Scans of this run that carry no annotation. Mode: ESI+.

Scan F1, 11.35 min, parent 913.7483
[163.1507,15]; [261.2213,16]; [317.2085,40]; [319.2234,16]; [403.2805,11]; [461.3574,13]; [573.3719,14]; [587.4079,13]; [597.4918,12]; [599.5065,38]; [600.4866,12]; [629.4700,19]; [631.5007,12]; [632.4877,16]; [635.4620,17]; [637.4681,38]; [655.4866,16]; [656.5097,16]; [657.5035,12]; [658.5206,14]; [659.5127,10]; [672.5294,12]; [742.6099,16]; [771.6131,17]; [772.6057,18]; [782.6115,21]; [783.6114,100]; [784.6144,45]; [785.6254,37]; [824.6470,17]; [891.6833,12]; [895.7217,10]; [909.7442,17]; [910.7304,11]; [911.7341,33]; [913.7419,33]

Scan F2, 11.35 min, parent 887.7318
[207.0969,5]; [208.0973,5]; [240.0610,6]; [254.0743,10]; [277.1439,5]; [283.0194,5]; [305.1366,5]; [312.2310,5]; [319.2126,8]; [377.2654,6]; [449.2831,10]; [462.3696,5]; [501.3534,7]; [502.3627,5]; [533.3611,7]; [547.2264,6]; [548.3942,8]; [551.5062,7]; [573.4883,11]; [575.4182,6]; [576.5052,6]; [607.2462,10]; [613.4800,9]; [614.5081,5]; [645.5034,5]; [728.6113,5]; [757.5184,7]; [757.5897,100]; [758.5955,45]; [759.5985,12]; [759.6448,10]; [869.7037,9]; [870.7172,10]; [885.5578,7]; [885.7052,8]; [887.7432,24]

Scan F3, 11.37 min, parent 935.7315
[319.2268,10]; [337.2322,13]; [401.2685,11]; [460.2786,9]; [473.2864,19]; [485.3571,25]; [513.3598,9]; [529.3521,13]; [569.3775,19]; [570.3804,11]; [600.5090,11]; [613.4477,14]; [621.4875,14]; [623.4250,11]; [624.4337,8]; [637.4753,15]; [653.4774,9]; [655.4895,17]; [680.5006,47]; [681.4930,19]; [693.5010,22]; [707.5153,9]; [721.5358,9]; [763.5833,43]; [764.5928,45]; [765.5875,21]; [781.6016,32]; [782.5963,21]; [793.5927,15]; [805.6008,12]; [807.6085,15]; [849.6520,11]; [917.7228,19]; [918.7255,15]; [919.7338,9]; [935.7298,100]

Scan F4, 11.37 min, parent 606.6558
[97.1062,4]; [180.1085,3]; [267.2646,7]; [269.3070,3]; [282.2819,6]; [284.3394,6]; [296.2869,4]; [296.3321,4]; [298.3135,3]; [323.3304,5]; [324.2585,2]; [352.3547,9]; [352.3941,5]; [353.3567,2]; [355.3785,3]; [590.6513,6]; [604.6371,8]; [606.6500,100]

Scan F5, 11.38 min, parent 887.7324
[125.0991,8]; [184.0709,6]; [255.0457,6]; [265.1493,6]; [309.1374,7]; [335.2221,7]; [337.2365,5]; [377.2565,14]; [447.2336,6]; [449.2729,6]; [467.3863,8]; [501.3662,15]; [502.3635,6]; [506.3766,6]; [531.4039,6]; [551.4539,7]; [573.3967,10]; [573.4926,8]; [574.4073,6]; [589.4420,10]; [607.2517,10]; [608.2562,12]; [645.4917,7]; [727.5831,6]; [728.5857,6]; [743.5713,10]; [745.5902,7]; [756.5675,8]; [757.5944,100]; [758.5987,62]; [759.6022,17]; [869.7214,10]; [871.7126,9]; [885.7065,7]; [885.7397,8]; [887.7316,42]

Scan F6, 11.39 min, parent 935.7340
[319.2219,14]; [337.2329,11]; [401.2657,21]; [473.2883,16]; [485.3608,36]; [486.3631,11]; [501.3490,11]; [529.3426,11]; [530.3555,10]; [569.3802,23]; [570.3840,15]; [583.3951,14]; [613.4390,9]; [621.4829,14]; [637.4788,15]; [655.4880,17]; [680.4970,61]; [681.4979,27]; [693.5070,18]; [694.5076,14]; [707.5266,12]; [721.5378,10]; [763.5850,35]; [764.5906,55]; [765.5954,21]; [781.6017,36]; [782.6012,19]; [793.5984,18]; [794.6052,9]; [805.5893,18]; [806.5927,10]; [807.6227,15]; [849.6535,11]; [917.7294,22]; [918.7299,18]; [935.7335,100]

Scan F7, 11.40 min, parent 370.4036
[114.1319,5]; [119.0614,4]; [142.1610,4]; [144.0875,3]; [170.1924,3]; [175.1426,3]; [184.2118,3]; [191.0022,3]; [216.2256,3]; [225.0304,3]; [226.2518,3]; [239.0966,3]; [240.2711,3]; [254.3008,3]; [255.2847,3]; [282.2441,3]; [282.3150,100]; [283.3167,14]; [284.3286,15]; [285.3298,5]; [300.3235,49]; [301.3269,17]; [302.3254,4]; [326.3773,6]; [368.4225,28]

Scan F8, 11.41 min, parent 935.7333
[319.2224,12]; [337.2374,10]; [401.2648,10]; [461.3591,8]; [473.2887,16]; [485.3605,25]; [529.3505,9]; [557.3833,11]; [569.3793,19]; [570.3885,9]; [599.4993,9]; [613.4416,9]; [621.4841,9]; [623.4271,9]; [637.4755,14]; [655.4904,13]; [680.4989,51]; [681.5067,21]; [693.5046,13]; [694.5150,9]; [707.5280,10]; [763.5836,26]; [764.5932,41]; [765.5928,22]; [766.6036,9]; [781.5972,33]; [782.5992,24]; [793.6020,11]; [794.5945,9]; [805.5974,21]; [806.5989,10]; [807.6102,12]; [917.7221,22]; [918.7226,19]; [919.7257,8]; [935.7339,100]

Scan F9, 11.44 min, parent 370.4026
[100.1148,4]; [110.1074,3]; [111.0482,3]; [111.1176,2]; [128.1452,3]; [142.1610,3]; [143.1646,2]; [151.9889,2]; [156.1803,3]; [170.1922,6]; [198.2190,3]; [212.2377,3]; [213.2366,3]; [214.2460,2]; [226.2539,3]; [244.2666,3]; [254.2836,3]; [268.2997,10]; [271.1669,2]; [282.3137,100]; [283.3188,32]; [284.3308,10]; [285.3331,2]; [300.3246,60]; [301.3283,21]; [326.3804,5]; [338.3688,5]; [368.4218,16]; [370.4039,12]

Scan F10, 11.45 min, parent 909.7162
[247.1311,12]; [317.2074,20]; [335.2164,51]; [377.2680,16]; [449.2871,10]; [461.3565,35]; [462.3595,13]; [485.3564,26]; [486.3600,10]; [545.3786,10]; [575.5079,13]; [576.5145,9]; [597.4828,29]; [598.4875,10]; [611.4631,10]; [629.4778,12]; [630.4677,10]; [653.4746,11]; [656.4930,39]; [657.5092,18]; [669.5081,16]; [739.5875,21]; [740.5908,29]; [741.5992,15]; [769.5933,42]; [770.5992,18]; [783.6052,19]; [784.6035,9]; [821.6254,100]; [822.6272,59]; [823.6407,23]; [891.7004,60]; [892.7070,52]; [893.7154,30]; [894.7286,9]; [909.7164,100]

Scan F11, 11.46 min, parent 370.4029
[100.1171,7]; [114.1237,2]; [143.1615,2]; [156.1772,2]; [184.2029,3]; [198.2276,3]; [199.2233,2]; [212.2338,5]; [216.2352,3]; [226.2553,4]; [241.2697,3]; [254.2819,4]; [268.2981,3]; [282.3149,100]; [283.3169,26]; [284.3370,7]; [285.3422,3]; [300.3246,76]; [301.3316,14]; [326.3734,3]; [338.3734,2]; [368.4243,14]; [370.4050,14]

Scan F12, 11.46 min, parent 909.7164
[247.1320,9]; [317.2065,15]; [335.2177,37]; [336.2228,7]; [449.2863,7]; [460.2727,7]; [461.3569,27]; [462.3658,11]; [485.3589,20]; [486.3640,7]; [489.3583,8]; [545.3799,14]; [575.5003,10]; [597.4813,20]; [611.4589,11]; [613.4725,11]; [629.4752,8]; [635.4623,9]; [653.4731,8]; [656.5035,29]; [657.4988,11]; [669.5104,10]; [739.5881,16]; [740.5874,21]; [769.5938,25]; [770.5977,15]; [783.6143,15]; [784.6179,8]; [821.6248,100]; [822.6266,55]; [823.6388,21]; [824.6219,7]; [891.7080,59]; [892.7093,43]; [893.7170,13]; [909.7151,85]

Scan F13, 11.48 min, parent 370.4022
[100.1116,2]; [114.1285,2]; [128.1443,2]; [156.1767,5]; [170.1945,3]; [184.2052,4]; [198.2188,7]; [199.2246,2]; [209.0760,2]; [213.2341,2]; [216.2364,2]; [240.2671,4]; [241.2665,3]; [254.2816,4]; [268.2976,8]; [282.3156,100]; [283.3179,27]; [284.3330,8]; [300.3247,65]; [301.3307,17]; [338.3816,3]; [368.4238,18]; [370.4003,20]

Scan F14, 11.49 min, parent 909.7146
[247.1314,6]; [317.2072,10]; [335.2172,29]; [336.2220,5]; [460.2742,5]; [461.3569,25]; [462.3613,8]; [485.3569,19]; [505.3455,6]; [575.5047,10]; [597.4828,17]; [598.4887,5]; [611.4673,6]; [613.4814,5]; [629.4717,8]; [653.4752,9]; [656.4970,34]; [657.5005,15]; [669.5072,11]; [683.5297,6]; [739.5831,16]; [740.5911,23]; [741.5942,11]; [769.5923,26]; [770.5999,17]; [771.5998,5]; [783.6134,10]; [793.6314,5]; [821.6246,100]; [822.6277,56]; [823.6306,21]; [824.6330,5]; [891.7078,59]; [892.7078,35]; [893.7101,16]; [909.7145,88]

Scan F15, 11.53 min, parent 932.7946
[195.1004,8]; [261.2231,8]; [277.2153,17]; [317.2077,16]; [335.2210,31]; [475.3024,11]; [485.3578,23]; [487.3799,19]; [529.3562,7]; [565.3875,8]; [575.5057,10]; [599.5079,15]; [601.5230,26]; [602.5217,9]; [613.4814,10]; [623.5032,12]; [635.4661,10]; [637.4785,15]; [653.4717,17]; [655.4900,14]; [682.5125,25]; [683.5093,12]; [695.5305,8]; [765.6008,15]; [766.6056,15]; [767.6217,10]; [783.6182,8]; [795.6088,24]; [796.6207,14]; [805.5919,35]; [806.5939,10]; [847.6479,100]; [848.6528,40]; [849.6470,14]; [917.7249,53]; [918.7388,20]

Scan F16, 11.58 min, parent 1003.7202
[217.0737,9]; [319.2207,10]; [325.2096,100]; [327.2276,80]; [328.2332,11]; [335.2131,9]; [339.1854,32]; [340.1945,14]; [343.2195,10]; [359.2520,10]; [373.2252,9]; [399.2479,14]; [487.3711,11]; [589.3823,9]; [603.5207,10]; [624.4911,9]; [625.4678,10]; [653.4809,14]; [654.4691,10]; [655.5003,19]; [663.4921,17]; [682.5162,13]; [683.5400,10]; [766.5984,18]; [795.6191,13]; [805.6074,20]; [808.6432,9]; [847.6287,40]; [848.6682,15]; [849.6428,9]; [917.7241,32]; [918.7184,19]; [935.7337,49]; [936.7261,44]; [937.7296,17]; [938.7287,11]

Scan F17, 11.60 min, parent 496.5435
[282.3141,6]; [283.3166,4]; [284.3427,2]; [300.3248,100]; [301.3247,22]; [302.3340,3]; [328.3563,2]; [494.5662,19]

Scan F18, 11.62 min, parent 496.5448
[282.3139,7]; [284.3315,3]; [300.3253,100]; [301.3275,22]; [328.3572,2]; [494.5634,16]; [496.5432,4]

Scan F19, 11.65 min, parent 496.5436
[268.3017,2]; [282.3142,5]; [283.3159,3]; [284.3431,2]; [285.3422,3]; [300.3247,100]; [301.3276,17]; [494.5654,16]

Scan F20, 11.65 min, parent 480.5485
[205.0655,2]; [228.2660,4]; [229.2689,2]; [256.3020,3]; [284.3305,2]; [286.3125,3]; [301.3280,1]; [323.3338,2]; [328.3221,1]; [328.3535,4]; [329.3611,2]; [338.3093,1]; [338.3791,3]; [352.3951,2]; [356.3923,10]; [357.3916,3]; [394.4332,3]; [478.5412,1]; [480.5465,100]

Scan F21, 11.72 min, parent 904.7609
[95.0914,15]; [149.1337,11]; [175.1503,12]; [243.2125,19]; [247.1281,13]; [259.2034,10]; [260.2109,11]; [261.2203,29]; [263.2394,11]; [277.2169,19]; [313.2805,21]; [317.2081,11]; [319.2583,8]; [335.2244,25]; [447.3492,8]; [573.4919,15]; [575.5010,50]; [576.4999,17]; [589.4835,12]; [597.4871,21]; [613.4825,30]; [614.4857,15]; [623.5029,9]; [629.4695,9]; [653.4777,13]; [656.5106,21]; [669.5002,19]; [739.5835,12]; [740.5835,12]; [769.5941,18]; [780.6039,12]; [780.6481,9]; [793.6307,9]; [821.6302,100]; [891.7120,50]; [904.7480,25]

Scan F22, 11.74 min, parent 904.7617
[259.2072,13]; [261.2228,38]; [277.2132,27]; [313.2726,12]; [317.2119,24]; [335.2173,38]; [337.2716,11]; [461.3627,16]; [565.3882,20]; [573.4813,11]; [575.5035,41]; [576.5119,25]; [589.4767,19]; [597.4836,33]; [613.4836,9]; [613.5032,12]; [614.4836,10]; [621.4814,10]; [623.4987,10]; [629.4808,9]; [635.4725,10]; [653.4835,16]; [656.5007,24]; [669.5108,14]; [697.5329,11]; [739.5786,10]; [740.5973,10]; [769.5824,16]; [769.6241,15]; [779.6243,8]; [780.6299,8]; [781.5702,9]; [793.6478,9]; [821.6252,100]; [891.7110,33]; [904.7634,19]

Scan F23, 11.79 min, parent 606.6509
[107.0918,6]; [267.2725,4]; [284.3237,8]; [296.3270,8]; [297.3299,6]; [324.3286,10]; [327.3749,5]; [335.1433,5]; [352.3955,14]; [370.3623,7]; [604.6874,5]; [606.6533,100]

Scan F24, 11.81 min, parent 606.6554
[118.1212,6]; [121.0961,5]; [202.2149,4]; [267.2620,6]; [282.3101,6]; [284.2822,4]; [284.3254,5]; [298.3185,4]; [323.3188,7]; [323.3530,5]; [352.3889,16]; [353.3882,6]; [353.4239,4]; [354.3758,6]; [356.3936,4]; [370.3585,5]; [588.6039,5]; [603.4554,4]; [604.6349,4]; [606.6553,100]

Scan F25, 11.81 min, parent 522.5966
[212.2371,5]; [239.2424,5]; [240.2446,5]; [267.2687,5]; [268.2935,12]; [270.2790,5]; [270.3175,16]; [284.3311,4]; [297.3314,5]; [340.3894,5]; [349.1849,5]; [356.3821,7]; [366.4000,5]; [435.4381,4]; [506.5746,7]; [520.5624,7]; [522.5944,100]

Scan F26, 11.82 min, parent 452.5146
[144.1753,3]; [249.1122,3]; [284.3279,10]; [328.3575,4]; [364.4036,3]; [368.3546,3]; [452.5200,100]

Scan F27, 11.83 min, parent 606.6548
[267.2718,6]; [282.3145,5]; [286.3164,4]; [296.3289,8]; [298.3489,4]; [299.3101,6]; [312.3247,4]; [323.3264,14]; [340.3893,7]; [352.3936,9]; [353.3593,4]; [354.3763,4]; [370.3708,5]; [590.6688,8]; [591.6653,4]; [603.3784,5]; [604.6678,7]; [606.6537,100]

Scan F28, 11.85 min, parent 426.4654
[95.8706,6]; [114.1265,9]; [129.1495,5]; [156.1772,7]; [180.1107,6]; [184.1981,8]; [199.2251,8]; [212.2377,8]; [228.2553,6]; [240.2721,8]; [254.2804,7]; [255.2969,6]; [268.3022,8]; [273.2971,16]; [282.3145,16]; [286.2090,5]; [300.3258,33]; [301.3315,13]; [324.3606,13]; [338.3774,100]; [339.3791,34]; [340.3942,22]; [341.3777,5]; [343.1606,5]; [356.3845,58]; [357.3920,34]; [358.3949,6]; [370.4018,8]; [408.4556,10]; [409.4543,6]; [424.4369,7]; [424.4867,41]; [426.4652,31]

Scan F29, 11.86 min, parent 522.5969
[130.1165,4]; [133.9762,4]; [240.2324,4]; [268.3077,4]; [270.3066,11]; [296.3313,4]; [298.3490,7]; [520.5742,6]; [522.5894,100]

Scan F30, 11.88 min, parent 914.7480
[207.0984,12]; [317.2122,8]; [449.2874,9]; [501.3858,11]; [502.3639,10]; [526.3508,8]; [575.4879,9]; [586.4167,14]; [597.4893,13]; [598.4908,13]; [629.4838,8]; [630.4681,8]; [657.5093,8]; [658.5007,7]; [669.5031,8]; [670.5060,18]; [671.5074,9]; [726.5755,16]; [780.6314,17]; [781.6185,57]; [782.5971,100]; [783.5237,7]; [783.6089,97]; [784.6136,45]; [785.6253,12]; [798.6082,8]; [799.6298,10]; [822.6375,9]; [825.6592,28]; [826.6577,16]; [892.7095,13]; [895.7363,12]; [896.7461,8]; [910.7167,17]; [911.7323,27]; [914.7462,29]

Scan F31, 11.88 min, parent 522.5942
[117.9842,3]; [160.1642,4]; [208.2077,5]; [239.2385,7]; [256.3122,4]; [268.2980,4]; [268.3191,4]; [269.7287,4]; [270.3161,9]; [284.2960,5]; [284.3312,5]; [296.3359,12]; [338.3845,3]; [431.3416,5]; [506.5717,4]; [520.5696,6]; [522.5955,100]

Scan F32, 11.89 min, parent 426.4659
[128.1434,4]; [142.1591,4]; [170.1928,6]; [172.2041,3]; [184.2070,7]; [195.1146,5]; [212.2389,5]; [226.2509,4]; [240.2711,7]; [254.2731,3]; [254.3013,4]; [272.2944,22]; [273.2954,7]; [282.3174,9]; [284.3224,7]; [297.3276,3]; [300.3221,17]; [301.3254,5]; [310.3460,3]; [324.3619,3]; [338.3765,100]; [339.3815,33]; [340.3893,15]; [352.3665,4]; [356.3872,51]; [357.3937,11]; [359.3910,4]; [369.2404,3]; [382.4406,5]; [383.4408,4]; [409.4530,4]; [423.4687,5]; [424.4852,34]; [426.4633,24]

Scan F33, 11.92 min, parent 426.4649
[142.1597,3]; [156.1808,3]; [170.1929,5]; [182.0875,3]; [191.0017,4]; [191.0674,3]; [198.2235,5]; [209.0794,3]; [210.2340,3]; [226.2530,5]; [255.2834,4]; [272.2978,27]; [273.2879,3]; [282.3143,10]; [284.3302,4]; [284.3553,4]; [296.3303,10]; [300.3244,24]; [301.3379,17]; [302.3338,4]; [309.2179,3]; [310.3457,7]; [324.3628,4]; [326.2325,3]; [338.3771,100]; [339.3840,16]; [340.3949,16]; [356.3382,3]; [356.3855,51]; [357.3930,15]; [424.4874,23]

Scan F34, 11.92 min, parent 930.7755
[109.1045,8]; [121.1016,10]; [135.1214,11]; [137.0984,7]; [163.1508,9]; [261.2177,14]; [263.2360,10]; [265.2540,13]; [277.2142,21]; [317.2511,8]; [335.2141,12]; [339.2849,10]; [473.3602,8]; [525.3423,8]; [525.3834,7]; [597.4895,20]; [599.4971,23]; [600.5016,13]; [601.5172,43]; [602.5164,12]; [613.4799,12]; [615.4911,9]; [653.4673,13]; [682.5112,9]; [695.5234,23]; [751.5922,8]; [802.6246,8]; [803.5818,16]; [804.5953,7]; [805.6302,24]; [806.6346,52]; [807.6125,100]; [808.6111,8]; [823.6304,10]; [847.6285,7]; [917.7269,12]

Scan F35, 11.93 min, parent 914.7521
[207.1030,10]; [247.1350,9]; [277.2179,8]; [317.2102,13]; [335.2185,21]; [336.2287,9]; [377.2662,12]; [447.3342,12]; [461.3578,12]; [477.3196,9]; [501.3534,19]; [527.3682,11]; [573.3964,8]; [576.5049,10]; [599.4965,10]; [601.5245,11]; [629.4673,12]; [658.5096,9]; [669.4924,10]; [670.5125,13]; [671.5207,11]; [780.6321,9]; [781.6056,34]; [782.5979,96]; [783.6078,100]; [784.6132,63]; [785.6119,15]; [799.6088,8]; [825.6627,23]; [826.6557,27]; [895.7402,20]; [896.7555,8]; [910.7241,18]; [911.7317,11]; [912.7247,10]; [914.7448,19]

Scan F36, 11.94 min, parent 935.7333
[207.1001,4]; [335.2170,4]; [473.3613,3]; [525.3537,4]; [525.3871,4]; [527.3705,7]; [597.4019,3]; [599.3909,4]; [599.4286,3]; [601.5170,5]; [623.4987,7]; [624.5068,4]; [653.4319,3]; [653.4751,3]; [655.4865,5]; [682.5122,7]; [683.5187,3]; [695.5192,12]; [696.5276,6]; [709.5331,5]; [710.5294,3]; [751.5840,5]; [752.5955,6]; [766.6085,3]; [805.6354,14]; [806.6393,44]; [807.6157,100]; [808.6160,52]; [809.6259,16]; [810.6238,3]; [823.6500,9]; [824.6437,5]; [847.6399,5]; [917.7250,5]; [933.7161,4]; [935.7322,23]

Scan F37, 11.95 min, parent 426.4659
[175.0091,4]; [200.2404,6]; [233.2259,4]; [240.2641,5]; [254.2812,9]; [268.2946,5]; [272.2232,7]; [272.2931,68]; [273.2899,6]; [282.3174,17]; [296.3235,11]; [297.3412,5]; [300.3228,31]; [301.3263,9]; [310.3460,4]; [324.3728,8]; [338.3776,100]; [339.3777,38]; [340.3952,15]; [341.4175,8]; [356.3889,86]; [357.3908,13]; [379.9667,5]; [424.4899,28]; [426.4679,17]

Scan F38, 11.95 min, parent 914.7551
[121.1025,8]; [207.0979,16]; [253.0762,10]; [317.2185,7]; [335.2157,18]; [336.2307,7]; [377.2694,8]; [391.2728,7]; [405.2904,10]; [461.3656,10]; [489.3697,9]; [501.3408,9]; [527.3660,10]; [561.4210,12]; [575.4998,7]; [601.5167,9]; [655.4748,7]; [657.5090,8]; [673.5330,11]; [773.6363,8]; [780.6288,11]; [781.6292,23]; [782.6059,36]; [783.6109,100]; [784.6224,42]; [785.6081,16]; [825.6575,49]; [826.6609,27]; [827.6711,9]; [895.7464,28]; [896.7435,10]; [897.7507,7]; [910.7376,8]; [911.7372,18]; [912.7454,10]; [914.7596,30]

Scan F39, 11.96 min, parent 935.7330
[207.0981,4]; [335.2166,4]; [473.3539,3]; [525.3547,5]; [526.3550,3]; [527.3710,7]; [597.3754,3]; [599.4117,3]; [601.5220,4]; [602.5353,3]; [623.5009,8]; [624.5062,4]; [653.4575,3]; [654.4797,3]; [655.4816,4]; [682.5143,6]; [695.5208,9]; [696.5234,5]; [709.5318,3]; [710.5250,4]; [737.5651,3]; [751.5804,4]; [752.5936,5]; [795.6161,3]; [805.6324,9]; [806.6388,29]; [807.6134,100]; [808.6175,54]; [809.6249,20]; [810.6171,4]; [823.6411,7]; [824.6418,3]; [847.6409,5]; [917.7189,6]; [918.7316,3]; [935.7337,21]

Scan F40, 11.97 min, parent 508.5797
[256.2968,3]; [257.3079,1]; [282.3159,1]; [284.3266,1]; [338.3731,1]; [356.3888,16]; [357.3885,2]; [506.5638,1]; [508.5799,100]

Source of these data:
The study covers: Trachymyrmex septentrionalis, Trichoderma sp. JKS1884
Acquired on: maXis
Run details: material: fungus garden; treatment: PBS control; extract: dichloromethane:methanol 2:1; time: day 4
Data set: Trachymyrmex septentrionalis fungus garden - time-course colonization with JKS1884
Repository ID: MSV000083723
